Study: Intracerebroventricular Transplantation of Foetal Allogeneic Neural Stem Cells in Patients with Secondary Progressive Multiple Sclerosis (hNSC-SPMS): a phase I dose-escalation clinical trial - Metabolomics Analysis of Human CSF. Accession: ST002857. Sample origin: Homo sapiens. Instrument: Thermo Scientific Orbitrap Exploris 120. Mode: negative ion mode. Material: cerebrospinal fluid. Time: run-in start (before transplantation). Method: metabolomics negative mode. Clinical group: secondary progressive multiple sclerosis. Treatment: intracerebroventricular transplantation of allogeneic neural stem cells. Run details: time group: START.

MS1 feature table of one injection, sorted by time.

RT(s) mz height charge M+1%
47 659.9524 1.0e6 - -
47 700.9541 7.3e5 - -
47 709.9788 4.5e5 - -
47 950.9281 4.3e5 - -
47 714.9518 4.1e5 - -
47 587.4761 3.9e5 - -
47 777.8975 3.7e5 - -
47 851.8844 3.1e5 1 46
47 729.9755 2.9e5 - -
47 611.4372 2.9e5 - -
47 681.4596 2.8e5 - -
47 618.9231 2.7e5 1 55
47 672.4349 2.6e5 - -
47 909.9239 2.5e5 - -
47 966.9593 2.5e5 - -
47 412.9925 2.2e5 - -
47 639.9153 2.1e5 - -
47 635.9911 2.1e5 - -
47 808.9361 2.0e5 - -
47 676.9646 1.9e5 - -
47 721.9200 1.7e5 - -
47 870.9395 1.7e5 - -
47 900.9308 1.6e5 - -
47 844.8789 1.6e5 - -
47 464.9593 1.6e5 - -
47 875.8461 1.5e5 - -
47 435.9521 1.4e5 - -
48 639.9564 1.3e6 - -
48 545.9727 1.0e6 - -
48 868.9252 9.0e5 - -
48 647.9716 7.4e5 2 47
48 753.9363 5.4e5 - -
48 673.9500 4.4e5 - -
48 620.9680 4.2e5 - -
48 765.9169 4.1e5 - -
48 741.9559 4.1e5 2 45
48 655.9592 3.8e5 - -
48 607.4723 3.1e5 - -
48 697.9930 2.9e5 - -
48 779.9140 2.8e5 - -
48 904.8669 2.2e5 - -
48 553.9596 2.1e5 - -
48 640.9354 1.8e5 - -
48 900.9030 1.7e5 - -
48 749.9435 1.7e5 - -
48 754.9733 1.7e5 - -
48 668.9358 1.7e5 - -
48 160.0378 1.4e5 - -
48 185.0431 1.4e5 - -
48 903.0065 1.3e5 - -
48 586.9743 1.2e6 - -
48 627.9758 9.9e5 - -
48 733.9402 6.7e5 - -
48 552.0359 5.0e5 - -
48 538.9649 4.4e5 - -
48 652.4388 3.8e5 2 130
48 685.9308 3.7e5 - -
48 803.9598 3.7e5 - -
48 594.9897 3.3e5 - -
48 517.4534 2.7e5 - -
48 761.9230 2.7e5 - -
48 440.9980 2.2e5 - -
48 775.4436 2.0e5 - -
48 830.8793 1.9e5 - -
48 888.9223 1.8e5 - -
48 832.8971 1.5e5 - -
48 332.0034 1.5e5 - -
48 656.4610 1.3e5 - -
48 871.8825 1.3e5 - -
48 762.9608 1.3e6 1 21
48 633.0354 1.3e6 1 19
48 606.9706 1.1e6 - -
48 844.9639 8.4e5 - -
48 738.9998 8.3e5 1 19
48 485.0032 7.1e5 - -
48 668.9772 6.4e5 2 40
48 721.9584 5.9e5 - -
48 778.9922 5.8e5 - -
48 688.9731 5.7e5 - -
48 579.9664 5.2e5 - -
48 774.9416 5.0e5 - -
48 626.9375 4.7e5 - -
48 606.9421 4.5e5 - -
48 567.0063 4.2e5 - -
48 926.9670 4.0e5 - -
48 715.0385 4.0e5 - -
48 821.0027 4.0e5 - -
48 647.9444 3.8e5 - -
48 794.9376 3.8e5 - -
48 635.9632 3.5e5 - -
48 880.9059 3.3e5 - -
48 628.4775 3.1e5 - -
48 729.9466 3.0e5 - -
48 672.9708 2.8e5 - -
48 726.9326 2.7e5 - -
48 856.9445 2.7e5 - -
48 787.4244 2.6e5 2 131
48 734.4416 2.2e5 - -
48 847.8910 2.0e5 - -
48 388.9846 1.8e5 - -
48 649.0096 1.8e5 - -
48 577.0095 1.8e5 - -
48 885.9611 1.8e5 - -
48 794.9656 1.6e5 - -
48 213.0857 1.3e5 - -
48 403.0001 7.2e5 - -
48 590.9677 6.1e5 - -
48 320.9971 5.0e5 - -
48 630.9597 4.3e5 - -
48 815.9430 4.0e5 - -
48 667.9391 3.8e5 - -
48 524.9956 3.5e5 - -
48 227.1013 3.3e5 - -
48 553.9883 3.0e5 - -
48 778.9346 3.0e5 - -
48 585.9360 2.7e5 - -
48 767.9334 2.6e5 - -
48 712.9631 2.2e5 - -
48 753.9079 2.1e5 - -
48 826.8578 2.1e5 - -
48 696.9605 1.9e5 - -
48 835.9114 1.9e5 - -
48 924.8917 1.8e5 - -
48 701.9325 1.7e5 - -
49 113.9935 2.1e5 - -
49 608.9006 1.7e5 - -
49 241.0564 1.9e5 - -
49 574.9077 1.6e5 - -
49 576.9522 1.5e5 - -
49 611.9151 1.3e5 - -
49 534.9415 1.2e5 - -
49 156.9909 6.0e5 - -
49 614.9290 3.6e5 - -
49 678.8824 1.6e5 - -
49 412.9457 1.3e5 - -
49 760.8857 1.2e5 - -
50 646.8774 4.9e5 - -
50 532.9257 3.3e5 - -
50 638.8901 1.9e5 - -
50 744.8544 1.6e5 - -
50 330.9425 1.4e5 - -
50 142.9986 1.3e5 - -
50 572.8896 1.3e5 - -
50 702.8436 9.7e4 - -
50 111.0088 9.5e4 - -
50 215.0328 6.2e5 - -
50 262.9552 5.8e5 - -
50 564.8741 4.5e5 - -
50 208.9860 2.6e5 - -
50 94.9806 2.4e5 - -
50 287.9771 1.9e5 - -
50 556.8868 1.9e5 - -
50 217.0298 1.8e5 - -
50 426.9355 1.4e5 - -
50 326.9663 1.4e5 - -
50 596.8794 1.3e5 - -
50 620.8406 1.3e5 - -
50 112.9880 1.3e5 - -
50 145.0619 1.3e5 - -
50 776.8023 1.2e5 - -
50 196.9834 1.1e5 - -
50 157.1234 1.1e5 - -
50 114.9803 9.6e4 - -
50 750.7659 9.1e4 - -
50 248.9394 7.8e4 - -
50 210.9829 7.1e4 - -
50 632.8613 7.0e4 - -
50 800.7639 6.8e4 - -
50 458.9098 6.9e5 - -
50 226.9964 5.5e5 - -
50 588.8355 3.6e5 - -
50 302.9477 3.6e5 - -
50 604.8666 3.0e5 - -
50 450.9226 2.9e5 - -
50 612.7965 2.6e5 - -
50 420.9330 2.5e5 - -
50 670.8386 2.4e5 - -
50 490.9151 2.2e5 - -
50 474.8837 2.0e5 - -
50 460.9256 2.0e5 - -
50 734.7922 1.7e5 - -
50 580.8480 1.5e5 - -
50 144.9754 1.1e5 - -
50 474.8579 8.6e4 - -
50 550.8583 8.5e4 - -
50 300.9530 8.1e4 - -
50 840.7556 8.0e4 - -
50 452.9383 7.9e4 - -
50 352.9454 1.4e6 1 10
50 310.9350 1.2e6 1 5
50 392.9380 1.0e6 1 7
50 244.9631 4.6e5 - -
50 482.8710 4.4e5 - -
50 498.9024 4.2e5 - -
50 173.1044 4.1e5 - -
50 272.9581 4.1e5 - -
50 522.8636 3.4e5 - -
50 368.9194 3.0e5 - -
50 338.9298 2.6e5 - -
50 326.9089 2.6e5 - -
50 628.8278 2.3e5 - -
50 546.8247 2.2e5 - -
50 408.9120 2.0e5 - -
50 498.8450 1.6e5 - -
50 652.7891 1.6e5 - -
50 378.9223 1.6e5 - -
50 432.8732 1.6e5 - -
50 824.7259 1.5e5 - -
50 694.7994 1.5e5 - -
50 604.8093 1.5e5 - -
50 718.7611 1.4e5 - -
50 644.8021 1.3e5 - -
50 514.8762 1.3e5 - -
50 296.9193 1.2e5 - -
50 434.8651 1.2e5 - -
50 628.7706 1.1e5 - -
50 686.8126 1.0e5 - -
50 484.8866 9.8e4 - -
50 532.9000 9.5e4 - -
50 370.9350 8.0e4 - -
50 882.7662 7.9e4 - -
50 816.7384 7.8e4 - -
50 176.9836 7.6e4 - -
50 118.9518 7.3e4 - -
50 566.8897 7.1e4 - -
50 290.9243 6.5e4 - -
51 376.9066 8.4e5 1 6
51 416.8992 5.1e5 - -
51 334.8962 4.1e5 - -
51 400.8678 4.0e5 - -
51 220.9446 3.8e5 - -
51 190.9550 3.4e5 - -
51 262.9293 3.4e5 - -
51 506.8322 2.3e5 - -
51 294.9036 2.2e5 - -
51 440.8605 1.9e5 - -
51 256.9268 1.9e5 - -
51 450.8967 1.8e5 - -
51 392.8807 1.7e5 - -
51 492.9070 1.3e5 - -
51 538.8376 1.3e5 - -
51 312.9143 1.2e5 - -
51 246.8980 1.2e5 - -
51 138.9989 9.4e4 - -
51 306.9369 8.9e4 - -
51 758.7531 8.8e4 - -
51 367.8819 8.2e4 - -
51 198.9627 7.5e4 - -
51 456.8345 6.7e4 - -
51 277.0894 6.7e4 - -
51 162.9601 1.2e6 - -
51 228.9318 9.3e5 - -
51 268.9244 3.2e5 - -
51 344.9322 1.9e5 - -
51 350.8700 1.2e5 - -
51 73.0295 1.1e5 - -
51 516.8685 9.0e4 - -
51 76.9590 8.9e4 - -
51 540.8296 8.6e4 - -
51 362.8912 7.7e4 - -
51 222.9368 4.5e5 - -
51 286.9164 3.2e5 - -
51 122.9676 2.3e5 - -
51 304.9399 2.3e5 - -
51 328.9012 2.0e5 - -
51 92.9280 2.0e5 - -
51 244.9058 1.7e5 - -
51 368.8935 1.7e5 - -
51 206.9499 1.5e5 - -
51 286.8905 1.4e5 - -
51 178.9340 1.4e5 - -
51 182.9232 1.1e5 - -
51 264.9263 1.1e5 - -
51 220.9187 9.2e4 - -
51 416.8418 8.4e4 - -
51 180.9521 8.1e4 - -
51 166.9574 6.9e4 - -
51 188.9393 4.4e5 - -
51 180.9262 3.1e5 - -
51 224.9338 1.5e5 - -
51 410.9040 1.4e5 - -
51 140.9782 1.3e5 - -
51 184.9680 8.1e4 - -
52 94.9251 1.3e5 - -
52 156.9650 1.3e5 - -
52 148.0438 8.8e4 - -
52 85.0294 7.2e4 - -
52 74.9619 2.1e5 - -
53 151.0262 5.6e5 - -
53 262.0697 2.5e5 1 15
53 129.0306 1.2e5 - -
54 135.0313 4.3e5 - -
54 202.0486 1.4e5 - -
54 157.0132 9.1e4 - -
54 284.0517 9.1e4 - -
54 243.0622 7.5e5 1 10
54 131.0714 4.6e5 - -
54 279.0390 2.7e5 - -
54 96.9697 2.0e5 - -
54 281.0360 8.6e4 - -
54 129.0193 6.9e4 - -
54 212.0904 4.6e5 1 9
54 115.0401 2.1e5 - -
54 188.0460 1.1e5 - -
54 241.0121 1.1e5 - -
54 252.0829 1.1e5 - -
54 198.0748 9.1e4 - -
54 170.0799 2.4e5 - -
55 129.0193 6.6e4 - -
55 91.0221 1.9e5 - -
55 98.0248 1.9e5 - -
56 134.8947 6.1e5 - -
57 93.0207 1.2e5 - -
60 194.9059 3.0e5 - -
60 193.9631 1.2e5 - -
60 93.0207 1.1e5 - -
61 136.8917 2.1e5 - -
61 135.8948 7.7e4 - -
61 96.9601 1.6e5 - -
61 117.9287 1.1e5 - -
61 93.0207 1.2e5 - -
62 94.9806 1.3e5 - -
62 267.0735 1.2e5 1 14
63 96.9697 1.6e5 - -
63 96.9601 1.7e5 - -
64 129.0558 7.8e5 1 7
64 98.0248 2.0e5 - -
64 68.0142 1.6e5 - -
65 94.9251 1.2e5 - -
66 117.9287 1.4e5 - -
66 96.9697 1.7e5 - -
67 93.0207 1.2e5 - -
67 96.9601 1.9e5 - -
67 109.0408 7.0e4 - -
68 93.0207 1.2e5 - -
68 96.9697 1.6e5 - -
69 91.0221 1.6e5 - -
69 94.9806 1.2e5 - -
70 96.9601 1.8e5 - -
70 92.9280 1.5e5 - -
70 97.0408 8.1e4 - -
70 93.0207 1.3e5 - -
71 94.9251 9.8e4 - -
71 96.9601 1.8e5 - -
71 246.0748 9.1e4 - -
72 93.0207 1.2e5 - -
72 164.0718 1.5e6 - -
72 86.0248 1.1e5 - -
73 98.0248 2.0e5 - -
73 116.9725 1.9e5 - -
73 147.0452 8.6e4 - -
74 96.9601 1.9e5 - -
74 117.9287 1.4e5 - -
74 157.1235 1.1e5 - -
75 202.9874 1.6e5 - -
75 165.0751 1.6e5 - -
76 170.8333 1.6e5 - -
76 92.9281 1.3e5 - -
76 83.0251 4.8e5 - -
78 115.0513 1.2e5 - -
78 176.9811 1.4e5 - -
78 306.0835 8.5e4 - -
79 98.0248 2.3e5 - -
79 97.0408 1.0e5 - -
80 172.9942 1.5e5 - -
80 103.0401 2.1e5 - -
80 115.0765 9.4e4 - -
80 202.0289 3.9e5 - -
80 165.8374 1.2e5 - -
80 184.0102 8.2e4 1 16
81 189.0075 2.4e5 - -
81 159.0150 4.6e5 1 6
81 203.0231 1.1e6 1 7
81 103.0401 2.2e5 - -
81 117.9287 1.7e5 - -
81 144.9993 6.6e4 - -
81 301.0267 2.0e5 1 25
82 343.0371 1.4e5 - -
82 287.0110 7.9e4 - -
83 126.9051 9.1e4 - -
83 155.0018 1.3e5 - -
83 241.0180 6.7e4 - -
84 236.9923 3.1e5 - -
85 334.9770 7.1e4 - -
85 172.9942 1.8e5 - -
85 98.0248 2.1e5 - -
86 74.0248 2.4e5 - -
86 92.9281 1.1e5 - -
86 157.0871 1.1e5 - -
87 222.9767 7.9e4 - -
87 75.0088 2.0e5 - -
87 96.9601 1.7e5 - -
87 99.0200 7.7e4 - -
89 93.0207 1.3e5 - -
89 177.9682 1.9e5 - -
90 103.0401 2.4e5 - -
90 312.8229 6.9e4 - -
91 116.9725 1.5e5 - -
92 189.0074 2.1e5 - -
93 271.9405 8.3e4 - -
